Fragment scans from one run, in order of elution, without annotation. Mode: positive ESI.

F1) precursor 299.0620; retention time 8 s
   Product m/z         Height
      103.0745            100
      111.0787             81
      105.1127             65
      253.1581             58
       83.0850             55
      209.7868             52
      223.2643             49
      121.9442             48
       71.9800             48

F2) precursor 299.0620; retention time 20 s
   Product m/z         Height
      103.0754            100
      131.0492             57
      271.7539             54
      139.1115             51
       89.0652             51
      116.0543             50
       60.0103             49
      249.1678             47
       63.9137             46
      144.8291             46

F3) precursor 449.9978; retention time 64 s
   Product m/z         Height
      265.0395            100
      221.0499             58
       59.0600             21
      449.9984             21
      264.0316              7
      220.0419              6
      188.0700              5
      432.1359              5

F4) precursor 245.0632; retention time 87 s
   Product m/z         Height
      245.0625            100
      187.0571              2
      112.0870              1
      199.1122              1

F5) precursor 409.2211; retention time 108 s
   Product m/z         Height
      391.1097            100
      391.1502             63
      363.1160             59
      166.0721             46
      345.1021             43
      373.1000             37
      349.1020             23
      373.1378             22
      347.1189             22
      317.1053             21

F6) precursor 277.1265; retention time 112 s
   Product m/z         Height
      277.1227            100
      259.1143             48
      231.0773              3

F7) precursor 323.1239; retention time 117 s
   Product m/z         Height
      323.1250            100
      305.1139             21
      277.1191              8
      305.1497              8
      291.0970              7
      306.0948              4
      261.1252              4
      287.1036              3
      263.1036              3
      279.1359              3

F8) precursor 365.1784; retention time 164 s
   Product m/z         Height
      365.1753            100
      347.1663             39

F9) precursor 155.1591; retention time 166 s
   Product m/z         Height
      155.1587            100
      121.0977             75
       92.0600             28
       91.0538             16

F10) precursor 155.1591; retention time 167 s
   Product m/z         Height
      155.1587            100
      121.0977             73
       92.0600             26
       91.0538             16

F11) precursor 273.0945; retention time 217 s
   Product m/z         Height
      273.0941            100
      273.1280             11
      273.1620              3
      272.1649              1

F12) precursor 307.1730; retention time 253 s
   Product m/z         Height
      185.1361            100
      307.1727             70
      186.1394              8

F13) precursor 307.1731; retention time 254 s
   Product m/z         Height
      185.1360            100
      307.1726             78
      186.1394              8

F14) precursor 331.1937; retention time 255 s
   Product m/z         Height
      331.1960            100
      173.1323              9
      129.0730              6
      123.1166              6
      135.0802              5
      163.0752              4
      187.1479              4
      181.0857              4
       95.0852              3
      103.0387              3

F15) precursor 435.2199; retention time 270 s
   Product m/z         Height
      435.2144            100
      407.1872              2
      417.1573              1
      418.1840              1
      408.1880              1
      418.1482              1

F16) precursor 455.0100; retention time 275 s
   Product m/z         Height
      220.9536            100
      437.1806             23
      341.7826             23
      204.2625             22
      370.2783             22
      178.8219             21
       78.1100             20
      370.4333             20
      232.1632             19
      401.3540             18

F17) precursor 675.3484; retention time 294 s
   Product m/z         Height
      675.3470            100
      601.3468             25
      176.1066             23
      602.3502              9
      234.1120              3
      206.1170              2
      177.1107              2

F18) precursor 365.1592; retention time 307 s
   Product m/z         Height
      365.1556            100
      347.1476             17
      319.1531             16
      301.1418             12
      329.1369             10
      259.1318             10
      287.1263             10
      305.1395              8
      333.1371              8
      273.1469              7

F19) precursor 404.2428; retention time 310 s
   Product m/z         Height
      404.2383            100
      344.2204             50

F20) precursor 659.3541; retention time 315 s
   Product m/z         Height
      659.3507            100
      176.1062             25
      585.3506             22
      586.3537              9
      206.1166              4
      234.1113              4
      177.1101              3
      587.3568              1

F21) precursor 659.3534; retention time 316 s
   Product m/z         Height
      659.3515            100
      176.1064             22
      585.3515             22
      586.3546              7
      234.1114              3
      206.1165              3
      177.1116              2

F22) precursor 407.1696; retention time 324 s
   Product m/z         Height
      407.1648            100
      157.1332             12
      389.1539              6
      363.1751              3
      347.1506              2
      345.1659              2
      389.2045              2
      389.2800              1
       79.0607              1
      375.1409              1

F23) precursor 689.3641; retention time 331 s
   Product m/z         Height
      689.3613            100
      176.1063             42
      601.3457             34
      602.3483             13
      234.1113              4
      177.1106              4
      206.1167              4

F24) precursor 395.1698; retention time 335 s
   Product m/z         Height
      395.1648            100
      377.1598             14
      363.1441             13
      201.1112             13
      331.1534             10
      317.1372              9
      297.2523              9
      377.2035              9
      349.1679              9
      143.1171              9

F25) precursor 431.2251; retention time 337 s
   Product m/z         Height
      431.2195            100
      413.1992              6
      367.1597              4
      367.1829              4
      413.1476              4
      371.1474              4
      325.1431              4
      353.1740              4
      339.1578              4
      387.1769              3

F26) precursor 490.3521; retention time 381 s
   Product m/z         Height
      430.3299            100
      490.3591             51
      273.2206             29
      412.3199             26
      383.2935             26
      472.3432             19
      255.2091              6

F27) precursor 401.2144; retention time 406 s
   Product m/z         Height
      401.2133            100
      400.3561              3

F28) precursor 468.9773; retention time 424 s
   Product m/z         Height
      468.9763            100
      174.0670             12
      169.0126              5
      175.0749              5
      186.0152              2
      342.0727              1
      326.9505              1
      300.9719              1
      327.0491              1
      324.0615              1

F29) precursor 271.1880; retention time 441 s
   Product m/z         Height
      271.1897            100
      240.2315             34
      211.1112              6
      253.1585              5
      254.2469              5
      211.1474              5
      253.1226              4
      243.1356              4
      229.1214              4
      225.1271              4

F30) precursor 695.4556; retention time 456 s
   Product m/z         Height
      695.4538            100

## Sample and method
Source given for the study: environmental samples
Acquired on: LTQ Orbitrap Elite
Study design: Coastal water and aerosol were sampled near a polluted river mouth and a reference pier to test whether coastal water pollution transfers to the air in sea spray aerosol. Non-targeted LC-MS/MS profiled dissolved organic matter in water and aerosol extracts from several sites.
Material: seawater or river water
Method: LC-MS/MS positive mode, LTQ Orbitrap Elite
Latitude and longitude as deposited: 32.58 N, 117.13 W
Setting: surf zone
Extract: PPL solid-phase extraction
Site: Imperial Beach
Title: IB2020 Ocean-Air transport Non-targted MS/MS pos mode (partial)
